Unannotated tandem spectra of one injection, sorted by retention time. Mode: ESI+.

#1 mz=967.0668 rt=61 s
{466.9864, 63} {659.8722, 77} {755.4565, 81} {770.8887, 97} {792.8580, 73} {804.0261, 65} {811.9742, 42} {886.3854, 42} {920.0209, 61} {922.0106, 999} {922.1409, 115} {922.8239, 85} {923.0081, 293} {924.0274, 71}

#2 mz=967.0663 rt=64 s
{229.0616, 67} {233.0031, 107} {259.8161, 94} {645.9279, 56} {741.8585, 51} {759.8486, 74} {764.4637, 76} {792.7616, 80} {815.0552, 56} {825.8517, 72} {922.0096, 999} {923.0051, 187} {924.0107, 82} {926.1082, 42} {932.0165, 67} {937.8704, 78}

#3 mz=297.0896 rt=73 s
{102.9662, 146} {117.9586, 199} {119.9184, 103} {119.9533, 195} {123.0132, 213} {126.0646, 142} {136.0740, 210} {140.9196, 146} {146.0567, 199} {156.0444, 171} {159.0770, 174} {160.0197, 188} {166.0674, 203} {167.0100, 217} {176.0748, 181} {180.8630, 124} {183.0832, 192} {185.1084, 195} {187.1066, 171} {200.9485, 185} {201.0472, 238} {202.1072, 999} {203.1083, 220} {209.0577, 249} {212.0668, 142} {214.8582, 199} {214.9077, 164} {217.1337, 217} {222.0380, 206} {225.9906, 96} {233.0244, 178} {233.9214, 231} {236.0539, 203} {236.8465, 92} {250.8202, 103} {294.9631, 121}

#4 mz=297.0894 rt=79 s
{104.9629, 216} {114.9712, 149} {124.0483, 152} {137.0554, 113} {139.1110, 125} {141.0211, 137} {143.0371, 161} {143.0942, 204} {145.9628, 210} {146.0590, 161} {146.9310, 235} {158.9323, 192} {158.9867, 152} {159.0695, 128} {160.0726, 143} {165.1250, 186} {172.0759, 110} {172.9437, 119} {173.0536, 140} {179.0555, 207} {179.1141, 149} {187.0875, 186} {188.9650, 238} {199.0318, 113} {201.1022, 183} {202.1073, 999} {203.1098, 161} {207.8623, 143} {217.1425, 146} {224.0739, 137} {233.0304, 107} {266.9961, 122} {270.8930, 134} {270.9815, 113} {284.0631, 107} {295.1921, 113}

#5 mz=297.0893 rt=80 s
{121.1002, 157} {128.1128, 132} {128.9679, 140} {133.0589, 113} {137.0580, 124} {142.9180, 135} {146.0565, 124} {148.0669, 154} {151.1118, 140} {158.9263, 154} {160.0724, 159} {162.1134, 138} {164.9408, 178} {165.0330, 146} {172.0757, 146} {174.8936, 135} {177.0134, 154} {180.0901, 151} {188.0850, 151} {189.0031, 203} {190.9865, 138} {199.0036, 113} {201.1048, 124} {202.1085, 999} {203.1122, 300} {212.1159, 140} {216.0089, 127} {217.1306, 116} {234.9268, 113} {236.0812, 108} {240.1564, 173} {240.9435, 165} {246.8862, 167} {246.9359, 116} {254.9754, 135} {260.8980, 130}

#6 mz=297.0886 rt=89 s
{102.0576, 121} {103.0552, 95} {109.0990, 108} {110.0740, 119} {131.0056, 114} {138.1270, 49} {143.0444, 114} {146.0573, 95} {147.0686, 99} {153.0632, 105} {159.0646, 60} {160.0752, 81} {161.0839, 121} {162.0933, 57} {172.0751, 93} {173.1192, 123} {184.9460, 59} {187.0887, 77} {201.1038, 84} {202.1092, 999} {203.1117, 456} {216.0384, 59} {217.1367, 105} {223.0059, 75} {231.9018, 79} {250.9023, 82} {283.9091, 84} {287.0193, 59}

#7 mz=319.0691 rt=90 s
{128.9861, 178} {129.0540, 134} {136.0624, 122} {139.9995, 131} {143.1157, 161} {146.0591, 202} {155.0342, 172} {164.9690, 199} {167.9939, 184} {171.0020, 125} {171.1061, 149} {175.0412, 152} {179.0343, 56} {185.9840, 164} {187.8969, 175} {188.1042, 143} {191.1847, 107} {195.0788, 161} {203.9102, 146} {222.9434, 190} {222.9671, 134} {224.0911, 999} {225.0946, 181} {225.1507, 155} {225.2104, 77} {226.7512, 101} {231.8895, 175} {234.1011, 143} {242.0788, 122} {247.0022, 125} {253.0060, 54} {255.9650, 74} {264.8898, 152} {269.0880, 86} {272.0768, 166} {284.8520, 131}

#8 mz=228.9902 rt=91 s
{103.0309, 97} {106.0402, 137} {108.0497, 119} {118.0451, 97} {118.9398, 115} {119.0474, 659} {120.0566, 123} {121.0655, 110} {126.0244, 159} {126.9465, 119} {132.0532, 119} {134.0310, 210} {134.9412, 132} {137.0601, 123} {141.0236, 112} {145.9485, 121} {147.0658, 474} {148.0723, 999} {149.0725, 110} {152.9524, 121} {168.1358, 143} {168.9419, 110} {171.0645, 112} {184.9595, 101} {185.1355, 128} {185.9677, 112} {186.9512, 284} {191.9919, 126} {195.9471, 117} {196.9094, 99} {211.9672, 190} {212.9778, 135} {213.9677, 370} {214.9677, 112} {226.9923, 276} {228.9879, 282}

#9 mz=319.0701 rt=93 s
{123.0044, 183} {130.0485, 186} {144.9286, 160} {146.0592, 211} {153.0534, 54} {156.9907, 67} {159.0647, 183} {170.9996, 122} {175.9008, 215} {180.9809, 163} {184.9380, 86} {188.9160, 141} {201.2168, 58} {202.1098, 141} {215.0509, 163} {218.1292, 67} {224.0935, 999} {224.8733, 67} {225.0937, 368} {232.8545, 150} {238.8756, 189} {239.1064, 115} {242.1098, 135} {247.0431, 166} {249.9859, 99} {262.9051, 144} {289.9942, 211} {296.0890, 141} {296.9389, 141} {302.0292, 160} {303.0434, 141} {315.8844, 118}

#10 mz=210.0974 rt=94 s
{101.9510, 148} {110.0694, 175} {112.0706, 175} {121.0478, 169} {122.0364, 406} {124.0515, 169} {125.9864, 142} {136.0532, 166} {137.0452, 169} {138.0507, 338} {138.0780, 172} {139.0665, 163} {140.9598, 166} {141.0850, 199} {147.0469, 157} {149.0446, 252} {151.0599, 329} {152.0654, 317} {153.0727, 175} {154.0842, 163} {156.0966, 202} {157.0803, 205} {158.9641, 142} {164.0374, 160} {166.0706, 999} {167.0280, 151} {167.0571, 370} {177.0453, 175} {178.0485, 202} {179.0529, 216} {180.0503, 160} {182.0990, 353} {187.0821, 193} {195.0726, 347} {202.0163, 166} {210.0973, 400}

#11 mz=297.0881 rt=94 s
{105.0710, 92} {115.0246, 56} {118.9593, 82} {131.0466, 46} {134.0573, 60} {144.0768, 73} {146.0587, 122} {147.0638, 51} {159.0655, 108} {160.0768, 63} {161.0814, 62} {165.9213, 50} {166.0751, 46} {173.0825, 55} {174.0867, 44} {174.1156, 68} {184.0188, 61} {184.0782, 44} {185.0759, 83} {187.0870, 152} {194.0434, 51} {197.0909, 44} {201.0983, 82} {202.1090, 999} {203.1116, 270} {204.0126, 41} {211.8785, 67} {217.1326, 60} {219.1443, 60} {234.9026, 51} {242.1253, 50} {269.1239, 43} {278.9012, 43} {279.1805, 47} {295.2059, 44}

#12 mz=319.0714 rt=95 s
{131.9458, 123} {138.9689, 173} {142.0511, 118} {151.0166, 118} {156.9781, 143} {163.1058, 107} {172.0994, 148} {176.9024, 167} {176.9368, 140} {195.0164, 137} {208.8592, 162} {212.0639, 137} {222.9494, 156} {224.0918, 999} {224.8582, 214} {225.0914, 258} {225.7604, 55} {227.0540, 91} {227.2460, 99} {227.7833, 49} {239.1132, 132} {241.1199, 132} {258.8995, 91} {262.8919, 145} {286.0058, 96} {308.0281, 209}

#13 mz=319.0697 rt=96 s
{114.9180, 77} {123.9287, 62} {142.9373, 81} {145.0651, 113} {160.9249, 87} {173.0092, 105} {185.0164, 75} {189.0363, 105} {190.9070, 117} {197.0212, 122} {209.9046, 98} {212.9286, 107} {216.9521, 77} {224.0906, 999} {225.0927, 96} {226.1015, 68} {230.8272, 68} {239.1155, 90} {248.9077, 120} {251.9500, 100} {263.8319, 105} {278.1341, 122} {294.0104, 68} {300.1953, 96}

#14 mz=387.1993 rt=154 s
{109.0991, 91} {113.0737, 61} {130.9989, 66} {131.0786, 91} {137.0789, 67} {138.0218, 70} {153.0706, 85} {162.9230, 96} {173.1271, 114} {183.1426, 78} {188.0853, 62} {188.9351, 93} {194.1027, 999} {195.1051, 176} {196.1116, 94} {198.1542, 70} {202.8943, 82} {232.0140, 66} {237.9629, 69} {246.9055, 77} {247.9636, 66} {253.0443, 74} {271.9097, 98} {287.9846, 70} {290.8828, 70} {294.8984, 62} {295.9588, 66} {296.9971, 66} {311.0992, 75} {312.9167, 90} {313.0364, 72} {323.2201, 91} {328.9377, 62} {350.0270, 75} {356.8702, 77} {361.0064, 90}

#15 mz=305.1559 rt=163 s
{105.0732, 90} {108.0622, 97} {121.0939, 129} {122.0265, 87} {129.1026, 113} {137.0580, 90} {143.0754, 77} {143.1087, 87} {158.0998, 82} {164.0682, 92} {165.0741, 74} {169.0456, 102} {174.9703, 93} {178.0904, 98} {183.9218, 103} {187.0007, 88} {194.1074, 75} {197.0967, 93} {199.1163, 120} {218.0411, 95} {222.0145, 97} {224.0862, 74} {226.0418, 88} {226.9883, 88} {231.0542, 97} {232.1627, 88} {248.9361, 84} {260.1052, 100} {261.0497, 108} {261.0755, 92} {263.0891, 79} {269.0720, 77} {288.2009, 97} {288.9920, 84} {291.1104, 84} {305.1558, 999}

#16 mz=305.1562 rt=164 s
{124.0751, 158} {124.9990, 173} {132.9789, 167} {135.0500, 155} {137.0020, 189} {141.0615, 182} {153.0388, 158} {156.9708, 213} {158.9568, 158} {160.0476, 161} {162.0504, 167} {176.0698, 155} {177.0747, 145} {178.0479, 145} {178.0745, 223} {178.9972, 158} {181.0613, 220} {194.0492, 145} {196.0699, 176} {211.0250, 170} {211.9975, 158} {215.0043, 195} {218.0117, 170} {221.0903, 173} {226.1585, 189} {227.0992, 207} {235.1164, 198} {243.0338, 161} {244.9300, 173} {253.0064, 158} {258.8934, 148} {264.8999, 164} {291.8477, 152} {300.9960, 152} {301.1652, 192} {305.1583, 999}

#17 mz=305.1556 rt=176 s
{110.0720, 153} {112.1150, 153} {116.0708, 165} {116.9537, 155} {122.0264, 138} {123.0751, 176} {130.0508, 176} {130.9989, 150} {132.0190, 176} {136.9834, 212} {137.0859, 203} {137.1348, 176} {140.0752, 135} {152.0997, 170} {175.0203, 165} {175.9747, 155} {178.0798, 174} {179.1170, 141} {185.0761, 161} {187.9735, 188} {190.1325, 144} {193.0552, 165} {199.0714, 150} {200.0948, 176} {202.9539, 176} {204.1379, 138} {215.0685, 138} {218.0822, 188} {219.9643, 159} {227.1442, 168} {230.0418, 153} {231.0239, 269} {235.9411, 141} {283.0046, 153} {299.0414, 155} {305.1542, 999}

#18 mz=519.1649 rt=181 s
{116.0729, 189} {127.0005, 179} {140.0258, 176} {159.0722, 176} {160.0728, 237} {197.0417, 999} {198.0425, 340} {199.0855, 183} {214.0890, 189} {237.0735, 183} {239.0508, 310} {269.1079, 176} {271.0766, 714} {271.1173, 298} {272.0890, 211} {273.1484, 189} {304.0942, 176} {319.1542, 186} {326.1500, 192} {330.1553, 186} {347.1549, 195} {369.8632, 192} {372.1402, 202} {375.1562, 192} {376.1629, 195} {386.9896, 208} {395.9911, 186} {418.2107, 199} {421.3627, 215} {424.4691, 186} {432.1463, 243} {433.1274, 192} {435.0970, 199} {456.2454, 189} {479.1189, 183} {495.8465, 179}

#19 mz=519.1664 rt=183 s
{102.0576, 130} {103.0411, 130} {133.0271, 115} {137.0184, 120} {155.0840, 115} {159.0823, 115} {177.0853, 128} {186.0851, 111} {197.0394, 999} {198.0436, 314} {199.1079, 130} {201.1208, 113} {229.1402, 118} {239.0522, 442} {251.0696, 120} {261.1325, 152} {263.1698, 134} {269.1242, 132} {271.0810, 583} {279.1509, 130} {288.1198, 120} {296.1199, 118} {323.1772, 136} {333.9414, 115} {358.1912, 148} {367.4405, 136} {375.9275, 130} {381.0965, 120} {404.1753, 124} {408.1219, 113} {409.6552, 118} {415.2206, 118} {425.1705, 118} {443.1081, 113} {475.2063, 120} {481.0244, 136}

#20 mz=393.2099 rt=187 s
{102.0595, 65} {114.1012, 116} {119.0830, 72} {129.1035, 61} {130.0643, 74} {135.0036, 62} {139.0007, 61} {140.1057, 67} {149.0257, 82} {156.0469, 70} {173.0929, 77} {179.1514, 62} {185.1015, 79} {199.1049, 83} {204.1234, 63} {213.0969, 74} {219.0293, 66} {225.0761, 67} {234.0371, 65} {240.9314, 77} {245.1353, 66} {251.0693, 68} {255.0551, 68} {255.1427, 79} {259.0692, 69} {261.0108, 76} {265.1102, 72} {268.1682, 67} {282.3016, 72} {289.1205, 73} {304.7952, 70} {311.1481, 69} {312.0349, 69} {330.1947, 66} {337.1381, 68} {393.2073, 999}

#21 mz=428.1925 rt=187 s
{108.0456, 200} {111.0470, 207} {112.0896, 245} {127.0474, 220} {130.0647, 251} {136.0763, 207} {137.0811, 210} {139.0031, 217} {139.0393, 572} {167.0329, 324} {167.0675, 999} {168.0365, 186} {173.1270, 200} {184.1538, 193} {185.0921, 183} {188.9185, 196} {198.1260, 183} {199.0591, 885} {211.1173, 269} {226.0954, 210} {227.0990, 231} {231.1023, 193} {231.1588, 265} {235.1161, 193} {238.1224, 200} {247.0428, 186} {251.0062, 210} {317.1942, 193} {319.3920, 186} {329.1359, 231} {336.0792, 186} {337.8583, 196} {351.0849, 207} {352.1074, 251} {362.1755, 207} {381.2203, 186}

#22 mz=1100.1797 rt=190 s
{179.0665, 265} {189.1459, 152} {211.0829, 369} {437.1668, 204} {851.6386, 275} {944.9658, 123} {950.1006, 227} {960.5204, 208} {965.6899, 227} {979.8729, 208} {980.1408, 133} {989.3961, 218} {1000.8092, 171} {1023.8891, 208} {1063.9460, 180} {1087.8370, 152} {1093.6802, 256} {1094.3318, 152} {1095.9585, 668} {1097.9952, 199} {1098.1733, 166} {1100.1821, 999}

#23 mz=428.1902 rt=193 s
{101.0709, 206} {111.0786, 209} {120.0797, 231} {131.0696, 209} {136.0766, 224} {139.0389, 999} {140.0386, 422} {143.1199, 216} {152.0556, 234} {164.0810, 198} {167.0390, 274} {167.0698, 963} {168.0741, 195} {169.0224, 216} {185.0735, 198} {187.1477, 216} {188.1482, 224} {195.1125, 198} {196.0170, 281} {199.0561, 498} {203.1355, 195} {206.0504, 209} {209.0724, 242} {215.1328, 202} {233.1402, 198} {246.0121, 206} {272.9479, 220} {275.2279, 195} {287.1647, 234} {294.0244, 227} {338.1113, 202} {341.0857, 213} {342.2408, 209} {345.2480, 202} {353.1544, 216} {409.3050, 202}

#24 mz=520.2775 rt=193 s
{119.0311, 192} {120.0807, 393} {129.0632, 181} {143.1181, 229} {150.9704, 339} {158.1024, 209} {159.1074, 212} {166.0780, 202} {169.0948, 243} {171.1126, 222} {197.1666, 222} {198.1375, 212} {200.1287, 250} {203.1030, 999} {204.0989, 277} {206.0675, 185} {212.1773, 212} {231.0936, 222} {240.1447, 195} {247.1246, 212} {274.0703, 212} {286.1100, 205} {294.1677, 188} {295.1037, 192} {297.1311, 205} {300.1956, 284} {310.1840, 181} {312.9732, 233} {313.1070, 192} {319.1827, 185} {368.4557, 202} {397.1485, 198} {403.0000, 250} {447.1812, 195} {469.1823, 202} {496.3297, 198}

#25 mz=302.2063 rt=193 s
{84.0472, 125} {111.0429, 118} {112.0919, 143} {115.0675, 120} {128.1402, 109} {129.1039, 136} {132.1015, 405} {133.0593, 127} {142.0632, 120} {143.1158, 999} {149.1298, 146} {157.0756, 139} {159.0834, 136} {183.1481, 109} {185.0680, 118} {185.1601, 132} {189.1202, 109} {199.0574, 123} {203.0957, 134} {207.0572, 141} {207.1231, 116} {211.0627, 164} {215.0044, 153} {241.0677, 125} {245.1824, 190} {252.1335, 134} {253.1616, 111} {254.0966, 136} {254.2648, 113} {257.0395, 113} {260.8923, 134} {261.0048, 111} {269.1602, 148} {272.1101, 118} {276.9739, 134} {277.0667, 120}

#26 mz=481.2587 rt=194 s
{120.0833, 41} {129.1017, 61} {136.0818, 47} {157.1380, 45} {159.0698, 52} {170.0667, 41} {171.1116, 50} {189.0146, 51} {192.1825, 42} {212.0873, 48} {223.1063, 79} {234.1289, 40} {235.1960, 37} {239.0881, 59} {256.0897, 45} {269.1701, 46} {271.1262, 44} {274.9738, 40} {286.1236, 43} {293.1106, 37} {297.1244, 55} {306.0444, 39} {310.1104, 38} {319.0833, 39} {324.1263, 47} {325.1446, 41} {325.1697, 49} {329.0138, 37} {335.1683, 42} {342.8376, 37} {343.3647, 45} {348.1496, 44} {400.1646, 39} {459.6912, 47} {466.2170, 42} {481.2633, 999}

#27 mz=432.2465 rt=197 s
{135.0824, 69} {148.0571, 85} {158.0873, 87} {183.1130, 73} {187.0931, 80} {187.1424, 131} {192.0500, 85} {224.1458, 71} {226.1136, 68} {227.0881, 999} {228.0927, 160} {229.0709, 71} {229.0971, 75} {229.1583, 79} {239.0479, 77} {245.1138, 84} {245.1871, 75} {249.9828, 84} {254.1155, 84} {288.1825, 69} {299.1722, 93} {299.6785, 72} {315.1315, 75} {322.1334, 75} {323.0878, 110} {323.1379, 68} {344.7229, 78} {348.2125, 74} {350.8057, 74} {352.1526, 73} {357.0809, 79} {358.2038, 82} {359.1890, 77} {405.2523, 92} {417.8445, 87} {419.1799, 69}

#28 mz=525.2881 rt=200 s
{120.0865, 169} {129.0971, 160} {152.0678, 172} {153.9362, 146} {157.1279, 169} {171.1143, 221} {173.0827, 163} {173.1219, 231} {187.1082, 195} {187.1422, 185} {203.1070, 176} {211.0453, 189} {230.1307, 215} {233.0581, 160} {250.0521, 153} {252.0576, 156} {263.1317, 160} {268.0935, 211} {269.1340, 185} {279.0478, 228} {285.1178, 172} {296.1302, 160} {303.9762, 160} {323.9684, 153} {330.9659, 182} {360.1865, 163} {362.1494, 160} {369.4193, 215} {382.1268, 150} {396.0228, 211} {403.1411, 283} {421.1584, 185} {421.9920, 160} {446.1800, 172} {502.2262, 221} {525.2906, 999}

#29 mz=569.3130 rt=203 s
{133.0569, 99} {154.9402, 88} {161.1017, 104} {167.1130, 100} {173.0931, 97} {180.0264, 85} {185.0923, 82} {211.1435, 119} {213.0332, 85} {227.0871, 88} {242.1100, 85} {245.1141, 97} {254.1502, 85} {257.1606, 90} {260.1661, 119} {268.1227, 92} {282.0210, 83} {282.1079, 99} {310.2083, 83} {311.2291, 109} {335.2372, 131} {346.9805, 95} {365.1550, 143} {379.2066, 85} {392.1469, 104} {397.8743, 100} {403.1835, 92} {425.1867, 117} {426.1147, 95} {446.1252, 92} {458.3262, 88} {508.1528, 104} {520.7420, 112} {544.2632, 85} {553.3311, 94} {569.3161, 999}

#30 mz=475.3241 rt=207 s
{100.1089, 85} {140.0707, 78} {141.0664, 100} {157.0858, 117} {160.0578, 112} {185.1223, 79} {197.1388, 120} {211.1033, 81} {211.1409, 93} {225.1512, 94} {244.1242, 82} {247.1310, 84} {255.1256, 96} {257.8124, 93} {261.0660, 138} {278.1445, 87} {280.1162, 85} {281.1379, 81} {282.0849, 97} {288.0694, 90} {296.1955, 93} {303.0334, 79} {310.1000, 85} {320.1080, 76} {336.7369, 115} {340.1969, 91} {342.8487, 84} {345.1594, 81} {366.0878, 102} {370.0484, 87} {371.4344, 93} {373.2624, 82} {380.2038, 78} {412.2497, 82} {449.2544, 85} {475.3274, 999}

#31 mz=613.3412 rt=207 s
{111.0787, 188} {116.0752, 175} {174.0529, 198} {185.1277, 211} {213.1235, 191} {221.1260, 195} {243.1209, 198} {244.1429, 152} {261.0821, 182} {299.0830, 185} {300.9790, 204} {310.0614, 191} {311.1312, 175} {333.2220, 211} {336.1529, 204} {353.1546, 185} {357.1903, 269} {366.4077, 214} {371.1161, 185} {382.1971, 156} {397.0892, 175} {397.3311, 208} {423.1546, 175} {427.2868, 162} {443.1210, 227} {449.1026, 165} {458.2970, 162} {458.9704, 169} {490.7372, 172} {496.1349, 182} {510.7184, 211} {532.2087, 178} {550.2744, 198} {574.7275, 188} {587.5948, 178} {613.3367, 999}

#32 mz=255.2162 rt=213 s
{97.0747, 156} {97.1031, 133} {98.0688, 133} {100.0153, 186} {103.0553, 112} {103.9786, 154} {105.0712, 130} {107.0852, 270} {108.0883, 121} {112.0750, 121} {112.0919, 126} {112.1087, 133} {114.1034, 382} {115.0803, 130} {121.9891, 116} {123.0818, 158} {124.1061, 161} {125.0942, 217} {125.1065, 345} {137.0021, 109} {137.0930, 123} {139.0293, 119} {151.1122, 128} {154.1207, 149} {155.0667, 133} {158.9238, 130} {165.0562, 151} {166.9974, 121} {168.1128, 112} {193.0387, 119} {195.1840, 135} {196.1677, 999} {196.2093, 121} {204.1294, 116} {211.0222, 126} {214.0483, 114}

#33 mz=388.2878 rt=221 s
{96.0803, 148} {97.9365, 144} {101.9532, 116} {120.0778, 120} {126.1229, 133} {131.0878, 217} {133.0983, 118} {137.0790, 111} {138.1273, 146} {139.1277, 114} {144.0890, 116} {150.1353, 109} {157.0980, 116} {175.1468, 114} {176.0857, 148} {176.1200, 118} {176.1397, 139} {204.1323, 152} {219.1505, 154} {220.1268, 124} {230.1929, 120} {231.8960, 122} {242.1907, 120} {251.1265, 116} {252.0925, 114} {252.1209, 135} {255.0817, 120} {275.1124, 122} {279.0579, 118} {294.2497, 107} {294.9738, 124} {303.1788, 141} {321.1591, 120} {326.2823, 358} {370.2825, 156} {388.2862, 999}

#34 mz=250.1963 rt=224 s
{99.9894, 76} {109.1001, 76} {110.0982, 83} {111.0974, 85} {112.1213, 84} {117.0634, 77} {123.1102, 81} {133.1005, 95} {134.0182, 76} {138.0850, 79} {141.1087, 92} {144.0841, 79} {145.0987, 71} {149.9742, 72} {154.1189, 76} {155.0517, 74} {157.1054, 70} {159.1202, 70} {160.1130, 76} {161.1269, 87} {162.1314, 84} {176.1463, 81} {183.1519, 176} {188.0992, 75} {190.1406, 70} {191.0913, 71} {191.1651, 999} {191.1956, 118} {204.1737, 77} {214.1778, 75} {219.1736, 80} {220.1856, 80} {224.1189, 84} {226.9462, 76} {242.1967, 97} {247.0775, 70}

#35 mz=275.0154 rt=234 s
{99.9916, 387} {107.0511, 223} {117.0701, 170} {122.9826, 147} {137.0092, 160} {140.9389, 167} {141.0706, 164} {149.1227, 193} {158.9395, 164} {160.0907, 157} {162.9970, 160} {167.9892, 220} {168.0689, 206} {168.9863, 170} {173.0358, 170} {175.1020, 180} {177.0220, 213} {189.0230, 183} {195.0922, 291} {196.0985, 200} {196.1789, 200} {198.9089, 183} {204.0785, 285} {206.9773, 223} {209.0496, 197} {213.0539, 151} {218.0708, 226} {225.9255, 164} {248.9365, 144} {251.8116, 147} {253.0543, 210} {259.9916, 603} {260.9969, 193} {261.9922, 347} {262.9921, 226} {275.0167, 999}

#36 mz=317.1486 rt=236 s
{95.0124, 103} {95.0648, 93} {103.0492, 79} {106.0629, 162} {120.0832, 90} {124.0729, 87} {129.0429, 79} {132.1106, 129} {133.0914, 100} {134.0600, 233} {134.0897, 126} {134.9389, 79} {135.0685, 139} {136.0763, 133} {142.9446, 93} {148.0742, 999} {149.0816, 142} {158.9518, 90} {166.0844, 138} {167.0863, 87} {176.0711, 152} {176.0989, 126} {177.0753, 87} {180.9704, 80} {181.0159, 100} {194.0807, 383} {195.0847, 97} {197.0102, 120} {211.9339, 79} {214.8848, 87} {222.9378, 84} {230.0450, 84} {248.8954, 105} {254.2076, 95} {275.0629, 111} {293.8742, 93}

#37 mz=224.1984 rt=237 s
{96.0795, 285} {96.9328, 111} {101.0010, 100} {101.9499, 387} {107.0881, 111} {109.1013, 104} {114.1025, 161} {114.9565, 109} {116.9301, 120} {116.9734, 134} {119.0724, 154} {120.0909, 125} {123.0774, 129} {123.1017, 136} {131.0036, 131} {132.0695, 145} {137.0627, 134} {140.9837, 106} {148.0455, 186} {149.0917, 134} {152.9551, 143} {159.1226, 116} {161.0892, 120} {163.9714, 125} {170.1342, 106} {179.9171, 127} {180.9437, 120} {184.9626, 140} {193.0139, 138} {193.0885, 106} {201.1803, 113} {210.1891, 174} {217.1840, 145} {218.1853, 138} {222.1838, 140} {224.1984, 999}

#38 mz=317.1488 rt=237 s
{115.0560, 197} {123.0841, 118} {128.0614, 102} {134.0606, 220} {134.9854, 96} {135.1149, 96} {136.0822, 147} {139.0972, 96} {142.0632, 287} {148.0751, 317} {149.0866, 281} {155.1089, 104} {164.8901, 114} {165.0936, 108} {166.0910, 175} {167.0892, 199} {170.9815, 130} {172.0815, 98} {176.0699, 94} {176.8948, 136} {182.0662, 140} {194.0800, 112} {194.9806, 145} {220.9829, 999} {221.0132, 118} {221.9862, 157} {222.9812, 444} {224.9392, 106} {224.9720, 102} {229.0560, 104} {247.0309, 116} {247.9952, 110} {260.0701, 106} {281.0830, 98} {299.8980, 205} {301.8996, 380}

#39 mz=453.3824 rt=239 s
{91.0546, 136} {132.0511, 110} {133.0822, 120} {136.0766, 101} {156.0770, 112} {161.0967, 99} {171.1116, 136} {173.0827, 114} {183.0296, 128} {188.0199, 97} {204.0640, 114} {209.0522, 99} {214.1473, 153} {228.1712, 116} {238.1105, 114} {243.1300, 130} {254.9443, 110} {259.1208, 97} {261.1624, 95} {277.0203, 120} {279.8730, 132} {281.2197, 122} {282.2184, 130} {286.1302, 108} {291.8682, 105} {293.1616, 99} {294.1541, 120} {307.1490, 103} {314.2808, 108} {332.8767, 174} {349.3090, 180} {372.0865, 205} {380.9917, 145} {405.3366, 105} {435.3714, 174} {453.3866, 999}

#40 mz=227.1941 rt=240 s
{91.0573, 126} {98.1001, 88} {99.9696, 82} {105.0680, 139} {108.0859, 165} {116.0709, 91} {117.0721, 111} {119.0891, 126} {121.0994, 80} {122.1006, 163} {123.0987, 146} {124.1139, 179} {125.9755, 88} {129.1107, 111} {137.0930, 82} {145.1020, 211} {156.9861, 82} {161.1018, 100} {161.1321, 81} {166.1524, 82} {167.0283, 87} {171.1200, 97} {173.0985, 80} {174.9704, 91} {175.1389, 111} {176.1464, 81} {178.0082, 98} {184.8786, 85} {185.9680, 103} {189.0173, 80} {190.1463, 82} {194.1103, 117} {201.1492, 88} {202.1581, 104} {218.1895, 999} {219.1859, 97}

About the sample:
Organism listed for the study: Scleractinia
MS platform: maXis
Preparation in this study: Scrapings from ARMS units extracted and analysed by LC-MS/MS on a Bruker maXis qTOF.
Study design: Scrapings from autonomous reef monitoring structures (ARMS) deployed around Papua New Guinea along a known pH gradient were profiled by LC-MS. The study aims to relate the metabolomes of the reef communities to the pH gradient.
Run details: setting: coral reef with pH gradient, Papua New Guinea; material: ARMS unit scrapings; method: maXis qTOF LC-MS
Title: Papua New Guinea pH gradient ARMS
Keywords: marine, coral, ARMS
MassIVE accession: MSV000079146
